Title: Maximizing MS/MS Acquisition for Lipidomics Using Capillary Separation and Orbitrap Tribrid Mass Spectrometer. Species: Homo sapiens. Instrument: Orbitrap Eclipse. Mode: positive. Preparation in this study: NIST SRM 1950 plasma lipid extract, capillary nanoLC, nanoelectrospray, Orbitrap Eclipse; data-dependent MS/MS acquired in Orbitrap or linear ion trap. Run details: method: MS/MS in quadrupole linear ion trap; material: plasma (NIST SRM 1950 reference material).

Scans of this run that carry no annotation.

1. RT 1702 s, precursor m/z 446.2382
<mz>73.0460 91.0281 99.0480 149.0300 150.0470 167.0310 168.0470 185.0200 203.1080 204.1080 205.1030 341.9750 358.9530 359.9731</mz>
<intensity>27 16 100 17 9 11 8 8 21 19 11 17 28 85</intensity>

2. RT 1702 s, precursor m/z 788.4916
<mz>86.8680 87.9750 88.9710 184.0440 186.0680 504.4010 505.3950 506.4450 507.4010 524.4360 525.4760 606.6770</mz>
<intensity>7 15 1 100 2 1 2 1 2 2 4 3</intensity>

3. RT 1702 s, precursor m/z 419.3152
<mz>56.9710 70.9761 72.0721 85.0310 86.0810 89.0630 148.8821 149.9230 151.1171 171.0490 172.1450 177.1450 184.0401 365.3411</mz>
<intensity>61 77 36 45 21 17 54 40 58 100 99 17 43 19</intensity>

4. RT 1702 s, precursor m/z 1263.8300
<mz>232.8560 252.2901 262.1390 264.2070 520.8990 524.7070 624.5760 630.8690 631.7790 726.4200 748.6400 749.7740 832.3640 1072.5170</mz>
<intensity>21 30 45 100 26 35 22 23 27 20 22 20 29 23</intensity>

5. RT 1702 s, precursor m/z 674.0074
<mz>314.2820 353.6671 358.2331 381.7161 423.9201 465.8030 480.8360 481.4391 507.8650 508.9451 522.8980 549.9761 587.0860 614.7681</mz>
<intensity>11 19 14 51 29 63 21 12 52 15 29 100 13 14</intensity>

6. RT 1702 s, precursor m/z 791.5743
<mz>124.9810 184.1591 185.0811 186.0650 187.0850 314.3600 774.3381</mz>
<intensity>2 100 38 26 3 5 1</intensity>

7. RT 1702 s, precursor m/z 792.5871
<mz>86.0471 87.0950 125.0120 184.0520 185.0650 186.0520 187.0201 188.0110 314.3600 315.3390 609.5050 651.6170 733.5790 775.3490</mz>
<intensity>5 1 2 100 26 24 6 1 2 5 1 2 2 1</intensity>

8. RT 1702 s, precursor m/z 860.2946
<mz>73.9000 83.0710 85.0420 86.0460 104.0791 147.0270 184.0320 313.8571 314.3360 315.3680 607.9910 608.7271 678.5590 802.5350</mz>
<intensity>1 2 4 1 3 2 6 2 51 100 3 1 2 2</intensity>

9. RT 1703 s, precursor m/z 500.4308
<mz>58.9670 74.0311 109.0310 111.0010 184.9720 203.1351 259.8010 338.2841 358.6511 388.1271 411.2500 444.2340 447.4271 465.4560</mz>
<intensity>8 100 5 4 6 20 4 4 5 4 8 19 5 6</intensity>

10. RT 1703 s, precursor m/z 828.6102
<mz>86.1230 104.1080 124.9060 146.9970 184.0511 185.0470 186.0211 623.5730 645.5031 769.5181</mz>
<intensity>7 1 1 2 100 21 7 2 12 8</intensity>

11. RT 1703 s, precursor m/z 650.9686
<mz>355.1550 382.7000 397.6660 424.9611 466.8020 481.9590 482.8251 508.9261 509.3740 523.9070 526.8420 551.0320 556.0500 582.9870</mz>
<intensity>11 26 19 17 62 13 13 56 12 30 9 100 12 38</intensity>

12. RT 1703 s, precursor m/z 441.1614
<mz>83.0510 95.0651 97.0541 99.1021 159.0141 181.1550 199.0520 265.1600 328.9860 341.3130 352.1320 381.3330 384.9930 385.3220</mz>
<intensity>6 4 5 100 15 5 5 6 8 5 25 15 8 6</intensity>

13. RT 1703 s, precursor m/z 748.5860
<mz>86.1110 125.0210 146.9651 184.1181 185.0201 186.0320 385.3730 584.6190 602.5930 624.6050 625.3361</mz>
<intensity>3 3 5 100 22 5 2 2 1 63 1</intensity>

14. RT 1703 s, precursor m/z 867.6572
<mz>86.1150 104.0851 124.9500 184.0921 185.0121 186.0860 267.0251 284.0320 449.2760 666.3710 723.5560 772.4830 782.5641 849.6540</mz>
<intensity>6 5 3 100 24 20 3 14 4 4 4 7 3 9</intensity>

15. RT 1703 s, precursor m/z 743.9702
<mz>184.0750 185.0180 225.1270 384.7820 412.7180 427.8040 454.7021 469.6880 496.9250 511.9180 525.9820 538.9221 578.9421 620.9130</mz>
<intensity>100 13 8 8 31 12 22 14 23 32 7 43 8 54</intensity>

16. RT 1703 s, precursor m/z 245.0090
<mz>55.0360 56.9780 72.9610 81.0760 83.0410 84.0480 95.0390 99.0780 144.8820 161.0001 163.0000 189.1780 217.0090 219.1610</mz>
<intensity>100 24 20 21 54 40 21 78 55 80 85 28 52 25</intensity>

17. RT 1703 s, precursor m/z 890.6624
<mz>86.0080 104.0730 184.0871 241.9960 281.9720 283.9590 286.0290 314.1141 504.3780 506.4081 524.1160 524.4200 580.3721 634.3730</mz>
<intensity>11 5 100 14 8 5 20 8 26 18 8 5 24 9</intensity>

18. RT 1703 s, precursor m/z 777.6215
<mz>86.1110 146.9740 184.0941 185.0410 186.0760 385.3100 386.3330 572.6810 594.5180 636.6930 653.5770 718.6040 734.4780 760.5980</mz>
<intensity>7 15 100 18 4 11 13 4 12 7 10 8 8 3</intensity>

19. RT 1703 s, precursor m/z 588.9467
<mz>356.9970 371.7601 380.7201 397.8840 398.7641 413.1070 413.6880 439.5110 440.8000 441.2060 454.9910 472.6900 497.9510 556.9550</mz>
<intensity>90 80 19 20 92 21 30 27 100 50 20 19 20 23</intensity>

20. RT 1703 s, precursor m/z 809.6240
<mz>86.0651 87.1030 125.0370 146.9610 184.0500 184.9960 604.5681 625.5900 626.6140 750.5870</mz>
<intensity>7 1 2 5 100 13 3 3 17 11</intensity>

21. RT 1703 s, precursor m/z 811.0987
<mz>86.0281 87.0870 125.1050 146.9250 184.0611 185.0690 606.6061 627.5580 628.5430 751.5480 752.5950</mz>
<intensity>8 2 2 12 100 15 10 5 24 2 11</intensity>

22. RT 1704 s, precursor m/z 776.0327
<mz>146.8731 184.0851 315.3911 316.2840 426.8340 441.7430 468.8630 510.9020 514.9500 527.0660 542.8041 579.0260 606.1141 716.0320</mz>
<intensity>16 100 88 94 38 19 33 68 38 17 24 46 39 36</intensity>

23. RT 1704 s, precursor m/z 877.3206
<mz>86.0960 146.9890 184.1580 315.2980 316.1610 606.4670 628.4650 628.8240 752.6670 811.6700 820.4271 861.3141 861.8420 862.2990</mz>
<intensity>8 9 34 19 27 16 9 8 27 30 8 13 10 100</intensity>

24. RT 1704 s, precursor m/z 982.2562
<mz>149.0761 223.2031 224.9640 284.8930 285.3520 296.9940 298.6910 299.0301 341.1780 355.0150 359.0400 371.0131 373.3490 429.0791</mz>
<intensity>11 10 15 34 11 6 6 56 8 100 79 6 5 11</intensity>

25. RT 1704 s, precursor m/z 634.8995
<mz>356.7401 384.7211 386.7550 400.9370 412.4420 412.8280 428.9410 442.7910 470.8420 484.8470 498.6850 512.8751 555.1121 581.3040</mz>
<intensity>33 31 41 28 31 37 51 27 100 30 38 59 35 84</intensity>

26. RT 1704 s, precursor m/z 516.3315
<mz>84.9630 102.1261 104.0361 113.1401 119.1500 127.0061 134.9821 208.8140 327.3871 355.2260 403.3251 415.2010 460.2950 480.2111</mz>
<intensity>10 100 4 4 19 4 5 3 23 17 5 7 10 3</intensity>

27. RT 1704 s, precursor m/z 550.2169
<mz>222.0450 226.9710 239.0961 240.1070 241.1040 356.7250 372.1830 385.0150 426.7380 441.1290 469.0431 496.2320 497.2870 510.8921</mz>
<intensity>21 22 30 31 33 48 17 66 99 41 38 25 100 27</intensity>

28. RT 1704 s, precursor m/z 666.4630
<mz>74.0280 184.0200 440.1750 442.2120 496.2390 497.2170 498.2581 542.4241 552.3600 553.4321 554.3370 609.4341 610.4040 648.3070</mz>
<intensity>34 10 9 23 21 100 98 29 17 41 55 26 45 9</intensity>

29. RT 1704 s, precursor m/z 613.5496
<mz>67.0190 69.0360 71.0230 81.0270 83.0830 85.0461 95.1181 97.0980 99.0451 119.1560 133.1201 161.1490 203.1451 269.2450</mz>
<intensity>5 5 100 5 4 79 7 5 5 6 5 3 4 4</intensity>

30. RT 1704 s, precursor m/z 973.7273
<mz>184.0500 185.1370 186.1290 197.9580 262.1200 263.2460 264.2511 280.2261 283.9001 368.9931 628.7170 632.1061 789.7180 790.5950</mz>
<intensity>100 20 3 3 7 18 12 4 5 7 4 4 4 14</intensity>

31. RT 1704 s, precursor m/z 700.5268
<mz>148.9920 167.0060 221.1201 223.0770 225.1610 227.0450 239.0420 239.9860 241.0101 264.2900 298.9960 337.2930 370.9831 537.4380</mz>
<intensity>23 38 37 17 59 33 54 20 17 30 22 100 19 23</intensity>

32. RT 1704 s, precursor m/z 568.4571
<mz>104.0821 123.0760 184.1020 285.2870 313.2560 314.2590 340.1801 368.4101 369.3260 394.3780 406.8280 497.5390 515.5350 550.5950</mz>
<intensity>5 16 17 6 5 5 5 100 4 7 4 4 4 9</intensity>

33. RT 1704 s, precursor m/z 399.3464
<mz>56.9681 71.0330 83.0200 88.0351 101.0861 111.0250 199.0201 249.2751 267.1470 277.1150 295.2920 311.2440 358.6700 372.6540</mz>
<intensity>94 31 28 60 52 54 47 61 100 49 34 30 35 50</intensity>

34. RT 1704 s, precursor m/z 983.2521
<mz>167.0360 284.8460 285.1481 298.8510 299.2241 299.8970 354.9580 355.3290 356.1190 357.1371 359.0311 359.6581 361.0921 515.9630</mz>
<intensity>15 25 21 18 19 21 100 31 39 83 59 20 35 16</intensity>

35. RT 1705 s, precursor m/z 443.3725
<mz>68.9781 72.9371 90.9700 138.9850 148.9940 167.1810 201.1090 203.1520 221.0750 239.0530 284.9181 298.9620 355.0590 387.2090</mz>
<intensity>12 13 13 11 24 10 15 28 81 100 15 25 20 12</intensity>

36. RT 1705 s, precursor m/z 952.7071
<mz>84.9370 96.9771 184.1680 250.2130 262.3160 262.8980 264.2860 280.2501 282.2021 408.3990 598.6630 610.5870 612.6130 628.6820</mz>
<intensity>1 2 1 10 100 2 17 9 2 1 3 9 6 13</intensity>

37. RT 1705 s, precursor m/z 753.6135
<mz>71.0191 125.0560 184.0780 184.9881 330.3321 337.2730 613.5941</mz>
<intensity>7 2 100 16 2 1 25</intensity>

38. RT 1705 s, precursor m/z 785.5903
<mz>183.9650 236.2980 584.6210 602.5681 767.7490</mz>
<intensity>100 1 2 1 2</intensity>

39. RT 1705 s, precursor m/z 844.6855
<mz>86.0540 147.0300 184.0811 184.8261 280.2440 316.3610 504.4300 628.7580 639.4951 646.6151 661.6200 664.6801 682.6821 785.6200</mz>
<intensity>23 19 98 9 26 15 12 12 10 100 55 87 27 58</intensity>

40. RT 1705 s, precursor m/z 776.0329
<mz>86.1040 104.1041 184.0670 184.9630 296.0791 314.3420 315.2751 425.8500 467.7730 482.9070 509.8750 513.7440 542.0250 605.2590</mz>
<intensity>2 3 39 6 2 51 100 3 3 2 6 2 3 2</intensity>

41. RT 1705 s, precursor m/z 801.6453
<mz>86.0360 98.0750 124.9780 184.0421 185.0220 185.9990 196.0211 197.0020 801.6400</mz>
<intensity>6 1 2 100 19 5 12 2 4</intensity>

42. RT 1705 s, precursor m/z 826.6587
<mz>125.0080 162.9541 184.0520 185.0790 186.1680 605.6100 643.5140 646.6490 767.5200</mz>
<intensity>2 14 100 4 1 3 2 2 19</intensity>

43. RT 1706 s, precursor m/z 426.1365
<mz>59.0621 95.0611 99.0660 100.0840 101.1190 202.2030 229.0360 271.0101 348.9890 354.9320 355.2950 355.7700 383.9990 409.2830</mz>
<intensity>13 14 15 14 25 13 65 50 11 10 13 100 17 10</intensity>

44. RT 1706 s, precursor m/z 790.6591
<mz>125.1251 184.2030 185.0070 186.0100 187.1040</mz>
<intensity>3 100 49 34 5</intensity>

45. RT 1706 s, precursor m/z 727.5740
<mz>80.9450 95.1070 121.0210 184.0600 337.2520 338.3291 363.2850 390.2320 543.5551 544.6531 564.5630 586.6171 668.5100 709.7160</mz>
<intensity>4 4 4 100 16 4 4 4 7 17 4 11 8 5</intensity>

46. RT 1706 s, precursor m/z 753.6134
<mz>71.0500 85.0731 86.0500 124.9390 184.0490 185.0780 186.0791 330.2950 331.2800 337.3200 338.3510 570.5840 613.6170 614.6270</mz>
<intensity>13 10 6 2 100 28 11 2 2 2 2 8 4 49</intensity>

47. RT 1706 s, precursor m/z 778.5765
<mz>91.0640 97.0061 119.1010 121.1410 133.0840 184.0540 185.1400 203.2490 320.3670 361.2921 387.3660 392.3000 418.2940 637.3661</mz>
<intensity>15 14 15 16 13 85 16 15 15 100 84 25 47 15</intensity>

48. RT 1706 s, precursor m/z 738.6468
<mz>81.1031 84.9311 86.0510 97.0190 105.0590 146.9530 184.0430 185.0520 186.0280 313.0970 378.2550 525.6300 599.5370 681.4911</mz>
<intensity>1 1 7 2 2 1 100 30 10 3 2 1 14 2</intensity>

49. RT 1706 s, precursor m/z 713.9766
<mz>356.7600 371.7660 385.0391 426.7680 441.7570 468.8401 510.9210 514.9740 515.9960 538.0350 542.9940 579.0440 592.0041 605.9150</mz>
<intensity>45 17 15 100 27 36 67 33 17 15 38 64 18 32</intensity>

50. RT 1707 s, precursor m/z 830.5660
<mz>86.0500 104.1230 124.9761 146.9300 184.1221 184.9780 186.0900 504.5381 570.6450 606.5471 625.6240 647.1960 647.6030 771.5070</mz>
<intensity>11 1 1 5 100 10 2 1 3 2 3 1 20 10</intensity>

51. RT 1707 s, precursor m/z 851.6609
<mz>86.0950 124.9370 146.8790 163.0661 184.0921 185.1431 186.1380 186.8791 202.1410 328.1981 506.4191 523.4090 667.4070 668.5101</mz>
<intensity>9 2 3 2 100 18 8 2 2 3 2 2 2 26</intensity>

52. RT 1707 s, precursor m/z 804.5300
<mz>86.0751 146.9360 184.0681 185.0750 328.3400 387.0601 496.2370 552.2100 600.5231 608.3860 621.3990 622.5311 664.4980 746.6360</mz>
<intensity>17 23 74 8 9 8 15 11 9 7 13 100 6 22</intensity>

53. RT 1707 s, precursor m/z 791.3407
<mz>86.0400 86.9900 125.0170 184.1100 185.0621 186.0710 187.0730 188.0270 315.3451 652.5170 734.4460</mz>
<intensity>6 1 2 100 39 42 13 4 2 2 1</intensity>

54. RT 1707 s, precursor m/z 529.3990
<mz>86.1081 102.1340 104.1021 184.0690 258.0451 346.2940 417.3010 452.2860 511.4100 529.3961</mz>
<intensity>6 6 72 100 2 5 1 1 18 57</intensity>

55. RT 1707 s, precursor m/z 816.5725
<mz>85.9810 125.0180 184.0421 185.0341 186.0000 504.3430 505.3740 506.4211 507.3640 523.2690 525.3041 526.2750 605.5580 606.5290</mz>
<intensity>11 2 100 15 11 21 8 12 2 2 3 4 5 2</intensity>

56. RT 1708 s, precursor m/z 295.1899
<mz>56.9300 73.0530 83.0860 91.0250 93.0281 109.1490 137.1220 193.0581 221.0901 225.0670 226.9940 228.9050 249.1250 277.1790</mz>
<intensity>10 22 2 27 2 2 2 2 4 100 14 2 2 2</intensity>

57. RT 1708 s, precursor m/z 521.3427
<mz>86.0300 102.0780 104.0961 105.1130 108.9980 184.0170 185.1050 223.0670 239.0441 298.7000 299.0450 417.0500 465.2881 503.3931</mz>
<intensity>5 10 49 11 7 100 23 8 4 5 4 4 8 19</intensity>

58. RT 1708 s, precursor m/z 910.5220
<mz>86.0311 183.8840 246.8050 284.1470 305.9890 307.9980 308.9980 395.0041 403.1810 605.7160 628.1800 641.3720 765.4930 815.5320</mz>
<intensity>5 2 5 4 100 2 2 3 2 2 3 4 2 2</intensity>

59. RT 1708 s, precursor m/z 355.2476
<mz>57.0261 67.0890 73.0171 91.1200 95.0511 137.1461 165.0910 193.0620 221.1430 249.1660 267.1700 268.9160 277.0960 284.9120</mz>
<intensity>18 6 44 69 7 6 6 5 8 20 13 16 5 100</intensity>

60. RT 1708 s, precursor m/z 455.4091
<mz>69.0821 71.0501 82.8700 94.9740 100.0700 149.1640 167.1520 211.0120 230.9390 231.2830 343.0860 399.2290 406.1490 437.2680</mz>
<intensity>24 37 32 38 22 31 31 26 100 50 22 20 29 37</intensity>

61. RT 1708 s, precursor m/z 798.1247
<mz>86.0960 125.0160 146.9980 184.0161 185.1040 186.0420 504.5391 506.3260 530.1630 603.6330 627.5101 628.7231 648.0361 751.5140</mz>
<intensity>13 4 4 100 17 4 2 4 2 3 7 2 2 4</intensity>

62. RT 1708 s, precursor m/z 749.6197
<mz>95.0440 102.0640 146.8951 184.0520 185.1170 186.0140 364.3370 365.4110 386.1770 603.5670 624.5760 625.5521 626.2541 662.0331</mz>
<intensity>2 2 22 100 25 10 1 1 2 10 3 59 3 2</intensity>

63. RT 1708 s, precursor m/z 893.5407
<mz>184.0490 243.9880 262.1020 284.0500 287.7440 288.1230 446.4181 504.3490 505.3720 506.1130 506.5070 507.5100 583.3860 847.6310</mz>
<intensity>52 75 32 82 27 49 40 87 100 31 64 57 89 34</intensity>

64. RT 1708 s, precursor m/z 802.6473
<mz>104.0840 124.9520 138.9950 184.0381 185.0490 186.0060 198.0580 478.3430 504.4020 506.3370 606.4070 619.5860 678.3510 759.5610</mz>
<intensity>2 2 2 100 10 3 37 2 6 2 2 2 2 2</intensity>

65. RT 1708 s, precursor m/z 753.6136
<mz>68.9991 81.0971 88.0960 95.0850 97.0781 123.0830 146.9290 184.0330 265.1960 467.2560 605.6221 627.0850 627.5580 751.5551</mz>
<intensity>2 4 3 3 3 3 83 7 3 3 52 2 100 20</intensity>

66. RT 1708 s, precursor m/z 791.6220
<mz>125.1620 184.2200 185.0480 186.0200 187.0620</mz>
<intensity>3 100 48 34 4</intensity>

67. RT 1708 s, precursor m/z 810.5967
<mz>183.9310 605.6290 606.6550 610.7220 627.6640 628.6060 751.5710 752.6200 793.7510</mz>
<intensity>100 2 13 2 4 28 1 14 2</intensity>

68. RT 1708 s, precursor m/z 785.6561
<mz>183.9830 186.0260 524.3970</mz>
<intensity>100 1 2</intensity>

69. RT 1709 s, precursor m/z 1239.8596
<mz>86.0711 146.8880 198.0640 504.3090 506.3111 507.4181 605.6660 606.6981 627.4700 628.5071 751.7240 752.7220 810.7540 811.6111</mz>
<intensity>26 72 22 100 54 53 37 32 86 21 28 30 26 21</intensity>

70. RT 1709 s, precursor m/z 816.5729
<mz>86.0860 87.1090 125.0911 184.1051 185.0530 186.0051 187.0081 212.1470 504.4041 506.4180 522.3260 524.2811 633.5831 757.5881</mz>
<intensity>6 1 3 100 22 11 1 1 7 4 1 2 1 3</intensity>

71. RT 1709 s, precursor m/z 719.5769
<mz>86.0931 124.9500 184.0800 185.1280 457.2151 479.5710 539.4970 578.5781</mz>
<intensity>3 1 100 14 2 2 2 10</intensity>

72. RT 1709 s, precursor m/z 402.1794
<mz>99.0980 100.0441 129.0120 148.9901 171.1180 221.1600 222.1271 225.0630 226.0831 239.0550 240.0580 295.1130 296.1490 300.0180</mz>
<intensity>100 30 16 15 28 37 35 58 84 38 61 18 77 30</intensity>

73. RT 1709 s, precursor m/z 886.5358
<mz>104.0691 146.9921 184.0110 266.0471 281.9951 283.8380 284.2210 319.8820 321.9951 504.4100 506.3820 533.3090 605.6560 703.6171</mz>
<intensity>23 31 44 21 46 43 14 26 13 100 58 13 18 49</intensity>

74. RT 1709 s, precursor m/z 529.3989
<mz>86.1051 88.0810 125.1001 184.0910 185.0621 258.1931 259.1490 264.0881 346.2941 369.3180 389.2370 470.3711 474.2360 512.4440</mz>
<intensity>4 2 2 100 27 2 5 4 2 13 3 3 2 17</intensity>

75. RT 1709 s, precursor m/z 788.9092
<mz>105.8930 184.0420 185.0780 185.8730 525.4380 526.4660 607.6680</mz>
<intensity>1 100 76 43 1 1 1</intensity>

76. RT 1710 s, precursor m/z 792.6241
<mz>86.0950 87.0770 125.0581 184.0921 185.0591 186.0430 187.0300 188.0591</mz>
<intensity>5 2 2 100 37 36 9 2</intensity>

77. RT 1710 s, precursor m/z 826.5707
<mz>86.0431 125.0000 162.8890 184.0961 185.0360 186.1440 605.6240 767.6021</mz>
<intensity>8 2 10 100 12 4 3 11</intensity>

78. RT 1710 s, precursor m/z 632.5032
<mz>165.0490 171.0211 225.0831 227.0910 279.1250 283.2111 334.3470 335.1581 338.2070 390.6511 391.2940 447.2350 503.3200 573.3890</mz>
<intensity>2 1 3 4 98 7 4 100 2 3 30 16 3 2</intensity>

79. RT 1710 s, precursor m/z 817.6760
<mz>104.0950 124.9360 184.0950 185.0271 186.0290 465.3920 504.3491 505.3291 506.2891 506.7701 507.3830 605.5880 634.5560 758.5710</mz>
<intensity>2 2 100 20 10 1 8 4 4 1 3 2 3 5</intensity>

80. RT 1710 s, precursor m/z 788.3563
<mz>183.0060 184.1660 185.0860 504.4320 506.4530 524.4741 605.6370</mz>
<intensity>3 100 12 2 2 4 2</intensity>

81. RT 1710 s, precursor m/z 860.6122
<mz>86.0630 104.0730 146.9491 184.0090 284.0120 314.3250 369.3061 489.4861 497.3670 655.5280 677.5710 678.1171 801.5900 802.1000</mz>
<intensity>14 1 17 21 4 21 7 1 2 11 100 2 25 2</intensity>

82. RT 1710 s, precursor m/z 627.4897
<mz>95.0230 149.0010 221.0661 223.1230 224.9431 226.1011 227.0721 239.0320 240.0600 241.0990 341.2921 459.3110 515.3970 571.4860</mz>
<intensity>7 6 7 7 7 5 7 11 11 6 26 10 100 56</intensity>

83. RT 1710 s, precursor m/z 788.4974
<mz>184.9940 185.9270 525.4041 526.4041 607.6230</mz>
<intensity>100 44 1 1 1</intensity>

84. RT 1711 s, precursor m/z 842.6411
<mz>71.0771 86.0421 103.9380 125.0631 183.9870 185.0640 186.0340 186.9191 284.0650 604.2390 659.4951 659.8700 783.5720 824.5580</mz>
<intensity>2 6 3 3 100 27 15 3 4 2 2 2 4 2</intensity>

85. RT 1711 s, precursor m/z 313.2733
<mz>56.9850 69.0190 71.0731 81.0011 91.0701 92.0450 95.0471 97.0911 99.0490 148.9971 150.0320 153.0410 225.0920 225.9040</mz>
<intensity>15 4 5 44 100 68 6 4 11 48 41 6 88 6</intensity>

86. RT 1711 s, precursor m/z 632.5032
<mz>225.0660 227.0890 279.1180 280.1010 283.2070 284.2560 335.2150 336.1471 391.0050 391.3600 392.2420 447.4820 448.4170 450.4091</mz>
<intensity>4 4 100 72 9 7 97 99 11 15 34 6 18 3</intensity>

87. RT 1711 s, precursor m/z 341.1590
<mz>54.9330 57.0001 69.0661 71.0310 72.9721 75.0600 81.0070 85.0710 91.0201 93.0420 97.0930 99.0250 285.2691 324.9821</mz>
<intensity>11 13 6 7 89 5 6 6 100 5 7 96 9 39</intensity>

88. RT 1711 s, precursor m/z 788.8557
<mz>96.9750 99.0010 105.0640 183.1640 183.7990 185.9790 504.4130 506.4120 522.4551 524.4540 605.6560</mz>
<intensity>1 2 1 20 100 2 5 5 1 11 5</intensity>

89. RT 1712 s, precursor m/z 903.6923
<mz>86.0340 100.0390 124.9461 183.8080 184.1181 185.0880 186.0620 453.2540 562.2050 603.4950 631.7720 788.7761 867.4280 885.6381</mz>
<intensity>8 2 5 14 100 42 19 3 2 2 2 2 2 5</intensity>

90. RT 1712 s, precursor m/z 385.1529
<mz>91.1150 99.0100 148.9471 151.0050 166.8680 221.0980 223.2220 225.0680 226.0500 226.9540 239.0990 241.0951 245.9900 297.1050</mz>
<intensity>26 17 24 23 20 16 24 61 38 100 45 39 22 18</intensity>

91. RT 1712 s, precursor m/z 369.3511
<mz>56.9761 71.0541 73.0110 91.0590 101.0431 111.0130 129.0331 147.0260 149.0101 268.9200 285.0161 300.9911 355.0860 357.7960</mz>
<intensity>15 20 25 28 44 82 100 42 7 8 42 8 14 10</intensity>
